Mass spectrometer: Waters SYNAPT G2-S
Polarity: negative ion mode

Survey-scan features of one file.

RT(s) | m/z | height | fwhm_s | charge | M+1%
22 | 321.855 | 1.6e2 | 16 | - | -
42 | 154.062 | 8.6e2 | 17 | - | -
46 | 127.051 | 6.9e2 | 29 | - | -
51 | 397.003 | 8.7e2 | 17 | - | -
51 | 157.013 | 8.5e2 | 29 | - | -
51 | 130.051 | 7.4e2 | 33 | - | -
51 | 189.004 | 5.2e2 | 29 | - | -
54 | 254.855 | 9.6e2 | 17 | - | -
54 | 193.983 | 9.3e2 | 20 | - | -
59 | 194.960 | 1.0e3 | 20 | - | -
59 | 228.939 | 1.0e3 | 16 | - | -
59 | 151.886 | 7.9e2 | 15 | - | -
59 | 168.889 | 6.9e2 | 16 | - | -
63 | 280.988 | 1.1e3 | 15 | - | -
63 | 289.936 | 1.0e3 | 25 | - | -
63 | 292.957 | 9.6e2 | 16 | - | -
63 | 202.071 | 7.6e2 | 16 | - | -
63 | 296.961 | 4.9e2 | 25 | - | -
63 | 169.012 | 3.3e2 | 28 | - | -
66 | 315.070 | 1.1e3 | 15 | - | -
66 | 314.942 | 4.8e2 | 25 | - | -
66 | 245.947 | 4.4e2 | 23 | - | -
66 | 602.227 | 3.6e2 | 28 | - | -
66 | 409.040 | 3.4e2 | 15 | - | -
71 | 364.026 | 8.2e2 | 25 | - | -
71 | 258.990 | 3.7e2 | 20 | - | -
74 | 228.030 | 6.0e2 | 12 | - | -
74 | 200.057 | 3.0e2 | 20 | - | -
74 | 187.025 | 3.0e2 | 36 | - | -
79 | 284.086 | 1.0e3 | 21 | - | -
79 | 186.929 | 8.7e2 | 40 | - | -
79 | 257.077 | 8.0e2 | 16 | - | -
79 | 338.088 | 6.8e2 | 25 | - | -
79 | 254.917 | 6.2e2 | 32 | - | -
79 | 245.092 | 5.8e2 | 20 | - | -
79 | 263.103 | 4.9e2 | 45 | - | -
79 | 242.065 | 4.0e2 | 20 | - | -
79 | 109.029 | 1.9e2 | 28 | - | -
83 | 323.037 | 7.4e2 | 16 | - | -
83 | 327.083 | 7.1e2 | 16 | - | -
83 | 123.009 | 4.5e2 | 23 | - | -
87 | 146.025 | 1.0e3 | 44 | - | -
87 | 259.083 | 5.9e2 | 23 | - | -
87 | 403.022 | 2.4e2 | 36 | - | -
91 | 108.045 | 1.1e3 | 32 | - | -
91 | 171.028 | 9.1e2 | 25 | - | -
91 | 212.054 | 6.6e2 | 32 | - | -
91 | 232.998 | 4.8e2 | 23 | - | -
91 | 282.059 | 4.5e2 | 15 | - | -
91 | 250.037 | 4.0e2 | 20 | - | -
94 | 143.035 | 1.0e3 | 40 | - | -
94 | 135.030 | 7.9e2 | 20 | - | -
94 | 271.093 | 7.2e2 | 16 | - | -
94 | 335.054 | 6.8e2 | 23 | - | -
94 | 112.985 | 6.8e2 | 36 | - | -
94 | 222.999 | 5.8e2 | 25 | - | -
94 | 283.090 | 5.4e2 | 16 | - | -
94 | 130.966 | 4.9e2 | 32 | - | -
94 | 146.961 | 4.1e2 | 23 | - | -
99 | 145.931 | 9.0e2 | 36 | - | -
99 | 302.055 | 4.0e2 | 20 | - | -
102 | 246.043 | 1.1e3 | 21 | - | -
102 | 203.997 | 8.5e2 | 25 | - | -
102 | 171.066 | 7.5e2 | 37 | - | -
102 | 155.035 | 6.3e2 | 21 | - | -
107 | 111.045 | 1.1e3 | 12 | - | -
107 | 154.050 | 9.4e2 | 16 | - | -
107 | 202.072 | 6.3e2 | 21 | - | -
111 | 175.061 | 1.1e3 | 13 | - | -
111 | 213.042 | 9.8e2 | 17 | - | -
111 | 129.056 | 6.6e2 | 13 | - | -
119 | 443.116 | 1.1e3 | 29 | - | -
123 | 387.093 | 1.2e3 | 25 | - | -
123 | 143.071 | 1.1e3 | 20 | - | -
123 | 333.028 | 1.0e3 | 16 | - | -
123 | 417.138 | 8.2e2 | 57 | - | -
123 | 423.150 | 7.8e2 | 17 | - | -
128 | 403.124 | 8.5e2 | 24 | - | -
128 | 229.016 | 7.1e2 | 32 | - | -
131 | 447.184 | 9.4e2 | 46 | - | -
131 | 229.071 | 8.0e2 | 32 | - | -
136 | 345.117 | 5.8e2 | 24 | - | -
140 | 381.139 | 9.0e2 | 25 | - | -
140 | 535.180 | 7.1e2 | 24 | - | -
144 | 341.033 | 1.1e3 | 34 | - | -
144 | 299.023 | 9.2e2 | 25 | - | -
148 | 225.076 | 1.2e3 | 42 | - | -
148 | 444.196 | 9.9e2 | 32 | - | -
148 | 153.092 | 7.9e2 | 29 | - | -
152 | 307.139 | 9.5e2 | 20 | - | -
152 | 235.060 | 8.8e2 | 37 | - | -
152 | 449.109 | 6.2e2 | 32 | - | -
152 | 459.186 | 5.2e2 | 32 | - | -
156 | 267.085 | 4.6e2 | 20 | - | -
160 | 171.103 | 1.1e3 | 37 | - | -
160 | 375.166 | 5.8e2 | 17 | - | -
165 | 308.117 | 1.1e3 | 20 | - | -
165 | 409.112 | 9.7e2 | 69 | - | -
168 | 497.169 | 1.2e3 | 24 | - | -
168 | 477.100 | 1.2e3 | 29 | - | -
